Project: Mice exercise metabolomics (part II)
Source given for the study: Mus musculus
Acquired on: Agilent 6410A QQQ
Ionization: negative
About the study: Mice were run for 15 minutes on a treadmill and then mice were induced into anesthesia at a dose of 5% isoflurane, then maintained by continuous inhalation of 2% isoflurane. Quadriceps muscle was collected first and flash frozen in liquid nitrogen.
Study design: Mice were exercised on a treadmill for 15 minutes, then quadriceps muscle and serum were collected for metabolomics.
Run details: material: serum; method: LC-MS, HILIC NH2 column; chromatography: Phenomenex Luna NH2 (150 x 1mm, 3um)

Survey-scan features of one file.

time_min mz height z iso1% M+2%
18.56 219.849 9.3e2 - - -
18.57 176.049 1.4e3 - - -
18.57 255.828 1.3e3 - - -
18.57 880.023 8.2e2 - - -
18.59 195.816 1.6e3 - - -
18.61 156.007 1.2e3 - - -
18.64 248.978 3.0e3 - - -
18.66 213.007 3.2e3 - - -
18.66 405.032 1.7e3 - - -
18.66 112.017 1.5e3 - - -
18.66 1040.057 1.3e3 - - -
18.66 250.982 9.1e2 - - -
18.67 821.041 8.8e2 - - -
18.67 540.054 8.4e2 - - -
18.69 411.081 1.3e3 - - -
18.71 802.034 2.9e3 1 40 -
18.71 408.016 2.7e3 1 12 -
18.71 157.131 1.9e3 - - -
18.71 705.991 9.8e2 - - -
18.71 972.064 9.7e2 - - -
18.71 177.048 8.7e2 - - -
18.72 780.024 3.1e3 1 29 18
18.72 73.033 2.1e3 - - -
18.72 822.020 1.5e3 - - -
18.72 241.981 1.0e3 - - -
18.72 663.988 9.0e2 - - -
18.72 118.028 8.4e2 - - -
18.74 134.051 2.7e3 - - -
18.74 484.969 2.1e3 - - -
18.74 73.036 1.8e3 - - -
18.74 426.029 1.1e3 - - -
18.74 750.054 8.1e2 - - -
18.77 115.079 1.1e3 - - -
18.77 130.027 1.0e3 - - -
18.79 397.057 1.6e3 - - -
18.79 952.024 1.1e3 1 38 -
18.81 417.100 1.9e3 - - -
18.81 179.032 1.0e3 - - -
18.82 448.033 2.3e3 - - -
18.82 378.006 2.0e3 - - -
18.82 196.042 1.6e3 - - -
18.82 431.118 1.2e3 - - -
18.82 199.047 1.0e3 - - -
18.82 121.034 9.0e2 - - -
18.82 179.036 8.9e2 - - -
18.84 461.012 3.0e3 - - -
18.84 462.985 1.2e3 - - -
18.84 479.069 1.1e3 - - -
18.84 285.102 1.1e3 - - -
18.86 461.017 2.6e3 - - -
18.86 578.956 2.0e3 - - -
18.86 400.964 1.5e3 - - -
18.86 408.935 1.0e3 - - -
18.86 115.082 9.7e2 - - -
18.86 414.948 9.6e2 - - -
18.87 351.005 3.1e3 - - -
18.87 136.943 1.4e3 - - -
18.87 287.969 1.3e3 - - -
18.87 454.894 1.3e3 - - -
18.87 456.954 1.3e3 - - -
18.87 222.945 1.1e3 - - -
18.89 304.925 2.2e3 - - -
18.89 444.920 1.9e3 - - -
18.89 293.016 1.8e3 - - -
18.89 362.052 1.6e3 - - -
18.89 365.944 1.3e3 - - -
18.89 133.011 8.9e2 - - -
18.91 433.305 1.3e3 - - -
18.91 173.964 1.1e3 - - -
18.91 293.023 1.1e3 - - -
18.92 373.978 2.2e3 - - -
18.92 411.082 8.8e2 - - -
18.94 461.270 1.1e3 - - -
18.94 194.913 1.0e3 - - -
18.96 310.931 1.7e3 - - -
18.96 433.299 1.5e3 - - -
18.96 374.976 1.3e3 - - -
18.97 461.278 9.3e2 - - -
18.99 430.948 3.0e3 - - -
18.99 341.944 2.4e3 - - -
18.99 78.962 2.3e3 - - -
18.99 412.937 2.0e3 - - -
18.99 342.941 1.7e3 - - -
18.99 160.845 1.4e3 - - -
18.99 400.918 1.2e3 - - -
18.99 450.951 1.1e3 - - -
18.99 155.950 1.0e3 - - -
19.01 242.948 2.0e3 - - -
19.01 295.999 1.4e3 - - -
19.01 115.079 1.2e3 - - -
19.01 496.897 1.2e3 - - -
19.01 806.990 8.3e2 - - -
19.02 197.810 1.9e3 - - -
19.04 285.106 1.3e3 - - -
19.04 198.958 8.9e2 - - -
19.07 487.287 2.8e3 - - -
19.07 136.941 1.8e3 - - -
19.07 249.044 1.6e3 - - -
19.07 143.116 1.0e3 - - -
19.07 259.927 9.3e2 - - -
19.07 332.922 8.8e2 - - -
19.09 362.056 1.4e3 - - -
19.09 297.829 1.2e3 - - -
19.09 378.998 1.1e3 - - -
19.09 635.365 9.8e2 - - -
19.09 259.823 9.2e2 - - -
19.11 195.815 2.4e3 - - -
19.11 173.962 1.7e3 - - -
19.11 335.908 1.1e3 - - -
19.12 129.023 2.6e3 - - -
19.12 214.921 1.4e3 - - -
19.12 256.243 9.0e2 - - -
19.14 162.842 1.9e3 - - -
19.14 147.033 1.7e3 - - -
19.14 396.870 1.7e3 - - -
19.14 314.913 1.2e3 - - -
19.14 196.908 1.1e3 - - -
19.14 311.913 1.1e3 - - -
19.14 59.020 1.0e3 - - -
19.14 171.146 9.5e2 - - -
19.16 255.828 2.1e3 - - -
19.16 160.846 2.1e3 - - -
19.16 209.939 1.6e3 - - -
19.16 261.061 1.3e3 - - -
19.16 257.931 1.2e3 - - -
19.16 366.896 1.1e3 - - -
19.16 313.914 9.7e2 - - -
19.16 229.020 9.3e2 - - -
19.17 117.023 2.6e3 - - -
19.17 364.894 2.0e3 - - -
19.17 489.282 1.5e3 - - -
19.17 297.825 1.5e3 - - -
19.17 310.909 1.5e3 - - -
19.17 325.020 1.1e3 - - -
19.19 197.812 2.7e3 - - -
19.19 503.280 1.9e3 - - -
19.19 194.912 1.5e3 - - -
19.19 199.812 1.3e3 - - -
19.19 299.824 9.8e2 - - -
19.19 155.954 8.3e2 - - -
19.21 221.847 1.2e3 - - -
19.21 115.079 1.1e3 - - -
19.21 477.269 9.9e2 - - -
19.21 155.950 9.5e2 - - -
19.21 211.933 8.5e2 - - -
19.22 330.922 1.6e3 - - -
19.22 229.015 1.1e3 - - -
19.24 208.073 1.0e3 - - -
19.24 488.288 9.0e2 - - -
19.24 262.966 8.5e2 - - -
19.26 143.111 1.3e3 - - -
19.26 635.360 9.8e2 - - -
19.26 227.205 9.6e2 - - -
19.26 206.971 8.5e2 - - -
19.29 375.055 1.7e3 - - -
19.31 138.983 1.2e3 - - -
19.31 359.001 9.0e2 - - -
19.32 188.960 2.8e3 - - -
19.32 356.942 2.7e3 - - -
19.32 361.038 2.2e3 - - -
19.32 268.925 2.1e3 - - -
19.32 426.904 2.0e3 1 21 21
19.32 358.906 2.0e3 - - -
19.32 352.972 1.5e3 - - -
19.32 454.891 1.5e3 - - -
19.32 348.929 1.5e3 - - -
19.32 511.008 1.5e3 1 36 -
19.32 316.952 1.3e3 - - -
19.32 504.884 9.1e2 - - -
19.36 138.929 1.7e3 - - -
19.36 362.049 1.4e3 - - -
19.36 270.954 9.1e2 - - -
19.37 382.901 1.4e3 - - -
19.39 324.933 2.3e3 - - -
19.39 496.899 9.7e2 - - -
19.39 199.809 8.8e2 - - -
19.41 478.889 1.8e3 - - -
19.41 176.052 1.2e3 - - -
19.41 160.847 8.0e2 - - -
19.42 157.128 1.9e3 - - -
19.42 285.105 1.2e3 - - -
19.42 195.817 1.0e3 - - -
19.42 193.055 1.0e3 - - -
19.42 325.024 8.2e2 - - -
19.44 154.998 1.7e3 - - -
19.44 143.113 1.1e3 - - -
19.44 314.910 1.1e3 - - -
19.44 501.270 1.0e3 - - -
19.44 259.929 1.0e3 - - -
19.46 233.929 1.8e3 - - -
19.46 117.023 1.3e3 - - -
19.47 111.012 1.6e3 - - -
19.51 246.953 1.3e3 - - -
19.51 167.981 1.3e3 - - -
19.51 594.010 9.6e2 - - -
19.51 450.958 8.5e2 - - -
19.52 463.980 2.9e3 1 18 -
19.52 174.953 2.6e3 - - -
19.52 294.000 1.4e3 - - -
19.52 467.981 1.1e3 - - -
